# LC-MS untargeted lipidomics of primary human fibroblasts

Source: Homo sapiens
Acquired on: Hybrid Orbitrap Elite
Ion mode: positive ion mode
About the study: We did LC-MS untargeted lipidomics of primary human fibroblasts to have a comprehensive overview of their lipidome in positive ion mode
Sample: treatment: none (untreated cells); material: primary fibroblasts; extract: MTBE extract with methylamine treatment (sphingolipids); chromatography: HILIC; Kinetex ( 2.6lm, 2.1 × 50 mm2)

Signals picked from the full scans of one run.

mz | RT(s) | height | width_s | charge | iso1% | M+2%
262.921 | 262 | 8.5e3 | 11 | - | - | -
747.534 | 262 | 8.3e3 | 8 | - | - | -
272.186 | 262 | 6.7e3 | 14 | - | - | -
285.096 | 262 | 4.5e3 | 8 | - | - | -
281.248 | 262 | 2.6e3 | 6 | - | - | -
210.185 | 263 | 6.5e3 | 27 | - | - | -
202.180 | 263 | 4.2e3 | 7 | - | - | -
280.212 | 263 | 4.2e3 | 19 | - | - | -
244.155 | 263 | 4.2e3 | 4 | - | - | -
201.142 | 264 | 1.6e4 | 35 | - | - | -
399.068 | 264 | 1.3e4 | 17 | - | - | -
416.232 | 264 | 1.1e4 | 10 | - | - | -
231.067 | 264 | 1.1e4 | 10 | - | - | -
389.251 | 264 | 9.7e3 | 7 | - | - | -
290.916 | 264 | 8.8e3 | 14 | - | - | -
303.948 | 264 | 7.3e3 | 14 | - | - | -
270.206 | 264 | 2.7e3 | 6 | - | - | -
296.243 | 264 | 1.3e4 | 30 | - | - | -
235.154 | 264 | 7.9e3 | 31 | - | - | -
326.378 | 264 | 6.9e3 | 5 | - | - | -
445.813 | 264 | 3.4e3 | 7 | - | - | -
488.310 | 265 | 2.6e4 | 2 | - | - | -
263.900 | 265 | 2.0e4 | 11 | - | - | -
280.264 | 265 | 2.0e4 | 28 | - | - | -
207.159 | 265 | 1.3e4 | 26 | - | - | -
565.245 | 265 | 8.3e3 | 4 | - | - | -
833.241 | 265 | 7.0e3 | 43 | - | - | -
264.934 | 265 | 6.9e3 | 15 | - | - | -
255.195 | 265 | 6.2e3 | 5 | - | - | -
253.180 | 266 | 6.7e3 | 6 | - | - | -
332.999 | 266 | 4.5e3 | 8 | - | - | -
513.836 | 266 | 4.2e3 | 9 | - | - | -
486.295 | 267 | 1.4e4 | 3 | - | - | -
286.921 | 267 | 5.9e3 | 12 | - | - | -
241.180 | 267 | 5.4e3 | 8 | - | - | -
228.232 | 267 | 5.0e3 | 18 | - | - | -
236.939 | 268 | 3.0e4 | 14 | - | - | -
212.939 | 268 | 2.0e4 | 8 | - | - | -
252.997 | 268 | 1.1e4 | 25 | - | - | -
228.196 | 268 | 9.0e3 | 18 | - | - | -
223.154 | 268 | 7.3e3 | 22 | - | - | -
748.036 | 268 | 5.7e3 | 7 | - | - | -
463.316 | 268 | 5.0e3 | 6 | - | - | -
470.384 | 268 | 4.7e3 | 10 | - | - | -
213.160 | 268 | 4.7e3 | 7 | - | - | -
388.254 | 268 | 4.6e3 | 12 | - | - | -
221.138 | 268 | 4.3e3 | 9 | - | - | -
325.220 | 269 | 8.5e3 | 13 | - | - | -
354.249 | 269 | 7.3e3 | 24 | - | - | -
253.216 | 269 | 5.8e3 | 8 | - | - | -
400.097 | 269 | 5.2e3 | 12 | - | - | -
296.905 | 269 | 3.8e3 | 4 | - | - | -
372.066 | 269 | 2.0e4 | 21 | - | - | -
240.181 | 269 | 1.5e4 | 26 | - | - | -
202.217 | 269 | 7.0e3 | 7 | - | - | -
230.175 | 269 | 5.6e3 | 12 | - | - | -
1146.332 | 269 | 5.3e3 | 21 | - | - | -
613.555 | 269 | 5.1e3 | 21 | - | - | -
291.253 | 269 | 4.2e3 | 7 | - | - | -
460.279 | 270 | 2.3e4 | 4 | - | - | -
237.170 | 270 | 1.1e4 | 31 | - | - | -
442.352 | 270 | 9.2e3 | 19 | - | - | -
450.321 | 270 | 8.2e3 | 8 | - | - | -
234.134 | 270 | 6.9e3 | 36 | - | - | -
289.085 | 270 | 5.6e3 | 8 | - | - | -
334.331 | 270 | 4.9e3 | 5 | - | - | -
277.910 | 271 | 2.5e4 | 6 | - | - | -
416.373 | 271 | 1.5e4 | 12 | - | - | -
345.897 | 271 | 1.2e4 | 6 | - | - | -
444.404 | 271 | 9.3e3 | 12 | - | - | -
340.916 | 271 | 7.1e3 | 4 | - | - | -
300.217 | 271 | 6.1e3 | 9 | - | - | -
639.611 | 271 | 4.7e3 | 4 | - | - | -
414.358 | 271 | 4.3e3 | 10 | - | - | -
279.232 | 271 | 4.2e3 | 7 | - | - | -
1355.897 | 272 | 1.6e4 | 2 | 1 | 87 | -
365.105 | 272 | 1.5e4 | 3 | - | - | -
1354.894 | 272 | 1.1e4 | 3 | - | - | -
396.856 | 272 | 1.0e4 | 3 | - | - | -
358.295 | 272 | 8.0e3 | 14 | - | - | -
287.077 | 272 | 7.7e3 | 7 | - | - | -
514.373 | 272 | 6.7e3 | 16 | - | - | -
528.389 | 272 | 6.6e3 | 11 | - | - | -
210.134 | 272 | 6.4e3 | 18 | - | - | -
345.895 | 272 | 6.4e3 | 12 | - | - | -
448.290 | 272 | 5.6e3 | 7 | - | - | -
542.405 | 272 | 5.6e3 | 14 | - | - | -
326.850 | 272 | 5.5e3 | 4 | - | - | -
252.181 | 272 | 5.5e3 | 9 | - | - | -
344.279 | 272 | 5.4e3 | 8 | - | - | -
287.085 | 272 | 5.0e3 | 6 | - | - | -
290.277 | 272 | 4.3e3 | 10 | - | - | -
374.063 | 273 | 2.6e4 | 23 | - | - | -
523.855 | 273 | 2.4e4 | 5 | - | - | -
254.160 | 273 | 1.9e4 | 4 | - | - | -
299.889 | 273 | 1.9e4 | 7 | - | - | -
237.170 | 273 | 1.7e4 | 20 | - | - | -
223.988 | 273 | 1.5e4 | 4 | - | - | -
428.337 | 273 | 1.1e4 | 7 | - | - | -
555.817 | 273 | 9.7e3 | 6 | - | - | -
